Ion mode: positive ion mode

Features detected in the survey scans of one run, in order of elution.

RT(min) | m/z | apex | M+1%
14.09 | 539.199 | 3.5e1 | -
14.09 | 102.100 | 7.1e0 | -
14.10 | 271.107 | 1.1e1 | -
14.10 | 102.129 | 6.5e0 | -
14.10 | 422.387 | 1.0e1 | -
14.10 | 112.971 | 9.1e0 | -
14.10 | 536.514 | 7.1e0 | -
14.11 | 286.920 | 1.0e1 | -
14.11 | 399.304 | 1.0e1 | -
14.11 | 146.982 | 7.8e0 | -
14.11 | 108.966 | 6.1e0 | -
14.12 | 115.972 | 3.1e1 | -
14.12 | 377.328 | 5.1e0 | -
14.13 | 702.533 | 1.6e1 | -
14.13 | 101.509 | 1.0e1 | -
14.13 | 492.456 | 8.1e0 | -
14.14 | 137.967 | 1.6e1 | -
14.15 | 241.893 | 3.2e1 | -
14.15 | 101.075 | 2.1e1 | -
14.15 | 466.432 | 1.5e1 | -
14.15 | 443.339 | 1.5e1 | -
14.15 | 537.216 | 1.1e1 | -
14.15 | 408.361 | 9.1e0 | -
14.15 | 128.956 | 8.1e0 | -
14.15 | 147.954 | 8.1e0 | -
14.16 | 165.996 | 2.3e1 | -
14.16 | 158.973 | 1.4e1 | -
14.16 | 311.264 | 3.5e1 | -
14.16 | 112.522 | 3.5e1 | -
14.16 | 270.102 | 2.9e1 | -
14.16 | 639.160 | 1.7e1 | -
14.16 | 163.991 | 1.1e1 | -
14.16 | 169.991 | 8.1e0 | -
14.16 | 663.471 | 7.1e0 | -
14.16 | 506.259 | 5.1e0 | -
14.17 | 483.270 | 1.5e1 | -
14.18 | 100.014 | 1.9e1 | -
14.19 | 311.268 | 3.0e1 | -
14.19 | 113.971 | 2.6e1 | -
14.19 | 505.255 | 2.3e1 | -
14.19 | 578.218 | 1.1e1 | -
14.20 | 144.993 | 2.1e1 | -
14.20 | 614.490 | 1.5e1 | -
14.20 | 438.409 | 7.1e0 | -
14.20 | 158.961 | 5.9e0 | -
14.21 | 579.185 | 8.1e0 | -
14.21 | 539.204 | 2.8e1 | -
14.21 | 110.523 | 1.0e1 | -
14.21 | 619.448 | 8.5e0 | -
14.21 | 242.893 | 7.7e0 | -
14.21 | 542.234 | 5.2e0 | -
14.22 | 142.995 | 2.4e1 | -
14.22 | 125.970 | 1.0e1 | -
14.23 | 115.967 | 2.9e1 | -
14.23 | 244.889 | 9.1e0 | -
14.24 | 540.208 | 1.5e1 | -
14.24 | 154.965 | 1.3e1 | -
14.24 | 580.162 | 5.1e0 | -
14.25 | 241.890 | 3.6e1 | -
14.25 | 552.558 | 1.0e1 | -
14.25 | 117.962 | 9.2e0 | -
14.25 | 707.502 | 9.1e0 | -
14.26 | 449.274 | 1.2e1 | -
14.26 | 185.994 | 1.1e1 | -
14.26 | 506.487 | 7.1e0 | -
14.27 | 145.964 | 2.9e1 | -
14.27 | 302.986 | 1.1e1 | -
14.27 | 426.422 | 6.7e0 | -
14.27 | 569.611 | 5.3e0 | -
14.28 | 443.336 | 1.2e1 | -
14.28 | 128.958 | 1.0e1 | -
14.28 | 595.607 | 7.1e0 | -
14.29 | 114.020 | 9.1e0 | -
14.29 | 660.665 | 6.1e0 | -
14.30 | 186.000 | 1.5e1 | -
14.31 | 526.436 | 2.6e1 | -
14.31 | 100.013 | 2.4e1 | -
14.31 | 570.467 | 1.3e1 | -
14.31 | 592.578 | 7.1e0 | -
14.31 | 125.968 | 7.1e0 | -
14.32 | 137.971 | 1.5e1 | -
14.32 | 480.462 | 1.0e1 | -
14.32 | 109.522 | 9.1e0 | -
14.32 | 524.519 | 7.1e0 | -
14.32 | 588.555 | 6.2e0 | -
14.32 | 562.522 | 5.1e0 | -
14.33 | 270.100 | 2.5e1 | -
14.33 | 531.407 | 8.1e0 | -
14.33 | 195.994 | 7.1e0 | -
14.34 | 520.485 | 1.1e1 | -
14.35 | 466.271 | 2.1e1 | -
14.35 | 140.965 | 1.9e1 | -
14.35 | 101.973 | 6.5e0 | -
14.35 | 124.959 | 6.1e0 | -
14.35 | 128.956 | 6.1e0 | -
14.36 | 539.199 | 2.6e1 | -
14.36 | 100.016 | 2.0e1 | -
14.36 | 154.969 | 1.7e1 | -
14.36 | 538.545 | 1.3e1 | -
14.37 | 186.986 | 4.0e1 | -
